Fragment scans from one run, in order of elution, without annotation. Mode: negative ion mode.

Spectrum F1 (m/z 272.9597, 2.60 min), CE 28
57.0348 3
59.0141 10
87.0089 5
99.0454 2
100.9341 2
102.9894 3
114.9892 6
130.9840 45
158.9788 100
159.9804 2
191.1076 5
213.0772 9
215.9110 2
216.9694 3
272.9589 7

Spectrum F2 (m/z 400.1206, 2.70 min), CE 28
60.8905 12
96.0290 12
99.9261 100
100.9340 82
112.9859 43
115.9208 29
116.9289 27
121.0713 13
144.1427 13
144.9238 25
263.2542 13
337.1093 15
355.1223 46

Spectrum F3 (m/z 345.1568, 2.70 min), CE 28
57.0346 52
87.0090 47
112.9860 53
113.0615 70
214.2652 65
299.1469 47
300.9563 65
300.9896 40
345.1553 100

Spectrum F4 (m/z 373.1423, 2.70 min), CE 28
59.0141 40
60.8981 29
61.9881 36
80.9745 41
87.0091 28
99.9258 42
106.8560 30
112.9856 92
160.9787 33
217.2599 43
247.1703 54
327.1447 42
373.1430 100

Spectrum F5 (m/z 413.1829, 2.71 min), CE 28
57.0347 50
59.0140 87
68.9947 31
73.0291 28
83.0499 100
97.0667 34
99.9263 33
100.9343 27
111.0816 38
112.9860 91
115.0400 31
115.9211 29
120.9203 28
127.0406 62

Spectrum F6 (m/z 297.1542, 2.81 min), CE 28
59.0140 3
77.9650 2
101.9226 2
160.9763 4
183.0125 5
217.2622 4
253.2189 3
279.1977 3
279.2318 3
297.1538 100

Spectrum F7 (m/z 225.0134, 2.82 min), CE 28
59.0142 3
68.9949 34
71.0492 2
83.0500 3
87.0087 4
111.0451 2
112.9860 100
137.0977 4
138.8797 3
162.0534 2
169.0943 2
179.0569 2
181.1596 6
207.1026 5
217.2587 4

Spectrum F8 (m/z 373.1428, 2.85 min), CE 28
57.0347 51
59.0142 44
61.9882 47
68.9949 83
87.0089 48
112.9859 100
116.9297 53
121.0669 72
143.0712 45
217.2720 86
220.9992 45
373.1411 63

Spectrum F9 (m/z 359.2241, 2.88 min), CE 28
57.0346 19
59.0140 32
68.9947 14
69.0336 12
87.0087 23
97.0657 13
99.0452 21
112.9856 31
113.0616 17
115.9218 11
143.0722 13
215.8459 20
215.8670 26
305.3309 11
313.1654 17
341.2122 12
359.2209 100

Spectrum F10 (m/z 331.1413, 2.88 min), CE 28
52.0579 33
59.0140 73
73.0285 30
78.1121 33
83.9700 35
87.0085 62
99.0455 77
112.9858 100
213.9448 79
300.9712 79
331.1383 44

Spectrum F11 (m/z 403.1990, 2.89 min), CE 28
59.0143 34
61.9881 57
70.9355 34
87.0092 35
97.0663 53
99.9260 66
100.9338 40
112.9858 100
124.0077 45
217.2644 68
224.8420 47
243.8593 37
403.1966 80

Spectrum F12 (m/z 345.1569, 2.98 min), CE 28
54.9729 18
57.0348 30
59.0139 26
87.0085 67
99.0454 19
112.9860 55
113.0601 28
153.1988 19
213.8483 56
280.9814 24
299.1492 21
300.9397 19
300.9732 36
345.1550 100

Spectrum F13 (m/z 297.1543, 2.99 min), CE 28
57.0349 2
59.0140 6
97.0659 2
99.9251 3
100.9340 3
160.9772 4
215.2558 5
253.2205 3
279.2318 3
297.1540 100

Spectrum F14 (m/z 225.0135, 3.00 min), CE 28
57.0345 3
68.9949 29
87.0085 3
112.9859 100
137.0973 3
163.1129 2
179.0564 2
181.0861 3
181.1233 4
181.1599 3
207.1036 3
217.2696 4

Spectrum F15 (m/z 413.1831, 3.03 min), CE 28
57.0347 54
59.0140 44
61.9881 39
83.9623 39
87.0089 43
99.9261 55
112.9860 100
116.9285 38
198.8646 35
214.8089 51
214.8316 77
300.9653 84

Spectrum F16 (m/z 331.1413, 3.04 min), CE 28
59.0142 91
68.9951 38
73.0289 41
87.0090 92
99.0453 65
112.9860 100
217.2729 61
285.1338 39

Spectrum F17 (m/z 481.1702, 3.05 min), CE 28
61.9880 7
68.9949 50
112.9860 100
167.1093 5
300.9558 9

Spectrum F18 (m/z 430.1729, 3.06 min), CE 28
57.0382 4
61.9882 100
87.0091 3
112.9864 8
119.9748 3
189.2341 3
213.9922 12
300.9468 4
300.9783 4
308.0335 4

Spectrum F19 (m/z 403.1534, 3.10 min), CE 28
87.0087 61
112.9856 100
137.0071 33
143.0724 43
217.2695 76
300.9647 58
357.1926 47
403.1492 73

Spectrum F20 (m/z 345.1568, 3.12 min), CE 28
54.9250 34
57.0349 43
59.0143 32
87.0088 85
97.0665 33
112.9861 43
113.0615 38
217.2763 47
330.0229 31
345.1563 100

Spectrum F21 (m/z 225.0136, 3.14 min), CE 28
59.0140 2
68.9949 29
87.0093 2
99.9262 3
112.9860 100
137.0975 3
181.1234 4
181.1609 2
207.1024 3
215.9354 3

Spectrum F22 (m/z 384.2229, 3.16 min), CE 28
68.9949 4
99.9258 5
112.9861 10
122.1280 3
218.0629 4
384.2226 100

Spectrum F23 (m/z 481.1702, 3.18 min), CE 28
68.0910 5
68.9949 39
87.0088 6
112.9860 100
146.1546 4
212.8116 5
293.0386 5
300.9666 10
352.1263 4
455.4068 4

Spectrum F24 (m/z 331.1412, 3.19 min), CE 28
57.0347 37
59.0140 64
68.9947 40
87.0089 67
99.0454 63
109.9610 30
112.9861 100
113.0612 27
190.7692 28
215.0691 88
300.9695 50

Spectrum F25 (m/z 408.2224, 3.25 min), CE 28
61.9881 12
79.9570 9
106.9809 5
158.9775 5
259.2688 4
300.9537 6
408.2222 100

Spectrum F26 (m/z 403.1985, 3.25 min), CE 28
61.9882 33
68.9949 44
87.0085 50
97.0660 34
112.9859 100
113.0609 28
116.9296 26
300.9503 39
300.9855 30
379.3516 28
403.2000 57

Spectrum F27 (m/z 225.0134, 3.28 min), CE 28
57.0350 3
68.9950 27
87.0086 3
112.9860 100
137.0979 3
181.0872 2
215.9476 4

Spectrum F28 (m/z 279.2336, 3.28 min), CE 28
215.0332 6
279.2333 100

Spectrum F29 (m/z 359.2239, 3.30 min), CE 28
57.0347 48
59.0141 67
87.0089 62
94.1301 40
97.0656 29
112.9862 100
217.2688 44
313.1645 48
359.2202 51

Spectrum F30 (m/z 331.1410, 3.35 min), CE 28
59.0140 69
87.0087 72
99.0456 51
106.8952 36
112.9857 100
203.0183 35
217.2688 55
300.9643 41
331.1383 78

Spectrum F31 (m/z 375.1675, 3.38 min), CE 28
57.0348 45
59.0255 27
87.0089 72
97.0663 29
143.0711 39
217.2782 56
300.9639 38
329.1611 100

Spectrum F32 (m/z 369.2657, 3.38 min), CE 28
57.0350 6
59.0143 11
87.0089 14
98.8720 6
99.9261 7
100.9336 7
112.9860 10
116.9291 8
168.0193 6
300.9598 20
307.2649 9
311.2228 8
323.2588 7
351.2528 8
351.2946 9
369.2603 100

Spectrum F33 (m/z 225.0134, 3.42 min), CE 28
57.0349 3
68.9948 29
87.0088 4
112.9860 100
137.0979 5
138.0472 3
142.8918 2
158.0410 2
158.8101 2
160.9756 3
163.1132 3
181.1238 4
181.1599 3
207.1029 4

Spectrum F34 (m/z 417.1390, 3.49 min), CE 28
58.0254 11
59.0142 18
68.9949 15
99.9261 100
100.9337 48
112.9856 53
115.9205 21
116.9286 51
300.9575 14
399.1258 37
417.1367 49

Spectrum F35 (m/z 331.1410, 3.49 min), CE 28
59.0142 100
68.9950 45
87.0088 73
99.0454 67
112.9861 73
300.9465 44
300.9834 54
331.1390 64

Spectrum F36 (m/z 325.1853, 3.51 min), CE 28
112.9869 2
133.8761 2
168.9889 3
244.0721 2
278.0509 2
279.2336 5
281.2224 3
281.2526 3
307.2293 3
325.1851 100

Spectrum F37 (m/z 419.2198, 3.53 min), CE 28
57.0347 100
59.0140 52
61.9882 100
68.9950 68
87.0089 80
97.0660 80
99.9259 76
112.9857 76

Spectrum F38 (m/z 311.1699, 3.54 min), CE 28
174.9565 2
183.0123 4
216.8831 1
293.2126 2
311.1697 100

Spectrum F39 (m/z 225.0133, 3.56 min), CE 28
59.0141 2
68.9949 32
97.0655 3
109.0665 2
112.9860 100
113.0698 2
137.0977 4
163.1133 3
173.0495 2
181.1231 5
207.1020 4

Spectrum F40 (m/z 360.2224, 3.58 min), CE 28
61.9883 2
79.9570 2
112.9857 4
202.0727 2
224.8073 2
271.1956 2
360.2222 100

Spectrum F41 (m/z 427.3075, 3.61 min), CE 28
57.0348 70
59.0142 100
61.9883 45
68.9949 55
73.0290 43
87.0084 36
99.0456 78
99.9263 60
112.9860 89
113.0613 31
214.1128 100
255.1969 57
300.9485 35
300.9824 41

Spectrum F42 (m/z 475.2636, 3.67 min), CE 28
57.0343 2
59.0139 2
61.9881 6
65.9757 2
68.9947 2
78.9587 43
87.0089 3
100.9337 3
112.9856 7
158.9751 2
205.1592 8
269.0952 35
277.2165 4
278.2206 9
285.1263 4
411.2907 6
429.3014 61
430.3069 5
475.2629 100

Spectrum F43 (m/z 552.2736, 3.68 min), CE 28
59.0140 10
60.9746 8
61.9881 46
78.9310 8
112.9862 15
140.1584 7
152.9969 12
155.1460 7
214.9160 18
214.9372 10
283.2434 20
300.9524 10
327.2339 58
398.4117 8
552.2753 100

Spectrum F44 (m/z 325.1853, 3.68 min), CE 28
59.0139 4
71.0494 2
94.1270 2
168.9907 3
189.1660 3
213.7708 7
227.1802 5
279.2336 5
279.2642 3
279.9321 2
281.2262 23
300.9488 5
300.9814 2
307.2276 4
325.1839 100

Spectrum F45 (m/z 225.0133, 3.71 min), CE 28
68.9949 35
87.0090 3
94.1278 2
97.0298 2
112.9860 100
155.1558 2
181.0874 2
181.1240 3
207.1023 3
218.0174 2

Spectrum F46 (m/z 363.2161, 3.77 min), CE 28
57.0352 4
61.9881 6
64.0072 4
158.9782 17
195.1392 18
226.9668 5
277.2178 15
292.1176 7
295.2284 100
296.2327 5
300.9734 5
317.2099 26
335.2069 5
363.2132 71

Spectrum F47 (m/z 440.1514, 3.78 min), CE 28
59.0140 14
61.9881 21
99.9261 100
100.9342 96
112.9859 16
115.9212 62
116.9286 25
144.9235 49
377.1442 25
378.1512 14
395.1525 47

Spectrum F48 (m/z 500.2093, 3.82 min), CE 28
59.0141 3
61.9881 10
67.9095 3
79.9568 9
100.9334 4
112.9862 9
124.0078 70
160.9370 4
217.2581 4
288.8309 4
300.9546 7
335.7371 4
432.2221 100
433.2239 8

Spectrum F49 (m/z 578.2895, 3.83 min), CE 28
61.9881 29
67.9666 6
78.9587 11
152.9960 96
250.0491 9
283.2425 9
300.1789 6
300.9628 8
327.2343 10
329.2522 6
578.2897 100

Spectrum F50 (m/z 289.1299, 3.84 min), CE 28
57.0347 48
59.0139 54
68.9949 19
71.0133 22
87.0086 69
97.0660 49
99.0453 27
108.1259 18
112.9855 52
113.0610 35
158.9790 20
174.9564 48
185.0824 44
272.0107 20
279.9320 19
289.1321 100

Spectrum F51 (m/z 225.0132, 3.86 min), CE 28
68.9949 32
87.0088 3
112.9860 100
137.0974 4
156.1667 2
159.1584 2
181.1239 3
181.1595 3
210.9321 2

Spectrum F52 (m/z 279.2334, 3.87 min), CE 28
123.8425 3
279.2331 100

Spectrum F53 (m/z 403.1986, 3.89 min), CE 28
57.0346 34
58.0574 26
59.0140 37
61.9882 46
87.0090 40
97.0178 27
97.0661 25
112.9855 100
127.0754 27
217.2748 34
357.1956 27
403.1949 88

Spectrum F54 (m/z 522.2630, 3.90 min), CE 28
61.9881 12
78.9584 4
112.9858 12
140.0119 11
151.8706 4
152.9965 7
186.0441 4
213.9074 15
214.0488 100
226.7414 5
300.9685 8
325.2185 9
336.7950 5
522.2623 6

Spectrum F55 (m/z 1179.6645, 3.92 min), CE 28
152.9957 2
168.0435 2
224.0694 2
229.1961 6
242.0799 8
283.2436 29
284.2491 3
300.9756 5
327.2337 59
328.2380 4
552.3101 100
552.4095 3
553.3196 8
612.3314 76
613.3342 10

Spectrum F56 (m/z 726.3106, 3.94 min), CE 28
57.0349 2
68.9952 3
72.0216 2
87.0091 3
97.0661 4
100.9339 29
101.9339 3
102.9890 4
112.9860 10
114.9890 5
115.9208 15
130.9838 52
158.9784 100
159.0666 5
159.9792 5
300.9398 4
300.9742 6

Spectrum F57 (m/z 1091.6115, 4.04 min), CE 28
78.9585 3
140.0121 3
214.0486 7
229.1950 3
283.2433 18
300.9689 5
327.2336 33
328.2363 2
524.1872 2
524.2788 100
524.3733 3
525.2815 9

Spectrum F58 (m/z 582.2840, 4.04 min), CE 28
59.0141 18
61.9883 34
68.9950 15
80.0786 11
85.0360 10
112.9858 33
149.1223 11
151.0109 11
152.9968 15
178.1317 12
283.2429 62
297.2440 14
327.2341 100
582.2772 91

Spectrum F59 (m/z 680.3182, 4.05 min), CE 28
59.0140 7
61.9882 24
63.0392 4
68.9950 13
100.9338 9
112.9860 100
115.9207 6
154.0048 5
158.9755 10
291.8888 5
300.9643 27
509.0186 5
545.7875 5

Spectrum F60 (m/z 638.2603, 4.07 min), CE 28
61.9882 28
68.9947 18
78.9589 26
112.9861 46
115.9207 7
158.9754 6
174.8919 6
196.0382 46
207.9871 16
222.2519 6
236.0190 6
264.0119 8
279.2324 6
282.0224 10
300.9584 17
327.2336 11
431.1844 17
497.1571 6
524.2775 32
546.2471 6
592.2538 100
593.2610 12

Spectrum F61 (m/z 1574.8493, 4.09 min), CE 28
128.1836 10
155.6553 10
158.0218 10
213.3424 48
233.4931 11
283.2442 20
300.9573 25
327.2336 22
354.5035 13
373.3236 10
398.5584 12
524.2784 100
983.6730 12

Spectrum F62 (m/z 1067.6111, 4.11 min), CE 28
78.9587 2
196.0387 2
213.1117 2
214.0494 5
229.1962 3
283.2435 16
327.2337 31
328.2381 2
524.2789 100
525.2830 9

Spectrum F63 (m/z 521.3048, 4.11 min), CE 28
52.9033 29
57.0348 47
59.0139 29
61.9882 56
73.0287 37
112.9856 44
125.8502 26
214.0485 79
300.9485 100
300.9901 58

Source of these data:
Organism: Mus musculus
MS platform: Thermo Q Exactive HF hybrid Orbitrap
Preparation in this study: Liver homogenised in PBS, SPLASH internal standards, Bligh-Dyer extraction, resuspended in methanol:chloroform 9:1; Vanquish UHPLC with Q Exactive HF, data-dependent acquisition, positive and negative ESI.
Sample: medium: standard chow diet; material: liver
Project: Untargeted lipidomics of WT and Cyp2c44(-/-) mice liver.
